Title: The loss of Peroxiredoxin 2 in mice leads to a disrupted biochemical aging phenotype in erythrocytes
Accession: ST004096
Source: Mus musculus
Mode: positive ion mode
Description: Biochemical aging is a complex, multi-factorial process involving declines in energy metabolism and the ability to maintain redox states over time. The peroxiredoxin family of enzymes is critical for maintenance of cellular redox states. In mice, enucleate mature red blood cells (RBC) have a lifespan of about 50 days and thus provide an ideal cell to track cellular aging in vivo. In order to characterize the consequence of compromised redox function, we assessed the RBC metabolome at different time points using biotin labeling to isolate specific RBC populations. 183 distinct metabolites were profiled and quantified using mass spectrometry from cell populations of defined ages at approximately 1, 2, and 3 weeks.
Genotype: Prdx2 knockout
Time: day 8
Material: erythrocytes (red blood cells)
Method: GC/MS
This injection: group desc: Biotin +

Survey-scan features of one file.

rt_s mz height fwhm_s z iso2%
328 58.1 3.3e5 1 - -
334 221.1 3.1e6 1 1 12
334 225.1 1.6e6 1 1 12
334 248.1 9.1e5 1 - -
334 207.1 7.6e5 3 1 26
334 72.0 4.4e5 1 - -
334 220.2 3.3e5 1 - -
334 100.0 3.2e5 1 1 19
334 168.1 3.1e5 1 1 -
334 249.2 2.8e5 1 - -
334 73.0 5.4e6 1 1 -
334 77.0 4.9e5 1 1 -
334 224.2 3.8e5 1 - -
334 100.2 3.2e5 2 1 19
334 205.1 3.1e5 1 - -
338 198.1 3.9e5 1 1 14
338 72.1 5.2e5 2 - -
338 192.1 3.8e5 1 - -
338 77.1 3.3e5 3 - -
338 174.1 3.2e5 2 - -
339 73.0 3.6e6 1 1 8
339 147.1 1.7e6 1 1 10
339 103.1 3.5e5 1 1 15
339 150.9 3.2e5 1 1 11
339 281.2 2.7e5 2 - -
342 100.1 4.0e5 1 - -
348 211.1 5.8e5 1 1 -
349 174.2 1.4e6 1 1 6
358 146.2 3.3e5 2 - -
359 147.1 1.8e6 2 1 11
359 189.2 8.1e5 1 1 17
359 171.2 3.9e5 2 - -
359 74.1 2.6e5 2 - -
362 192.2 2.6e5 2 - -
368 100.1 9.5e5 1 1 -
369 170.2 3.5e5 2 - -
371 313.2 7.1e5 1 - -
372 297.9 8.2e6 1 - -
372 296.9 2.3e6 2 - -
372 311.9 5.2e5 1 - -
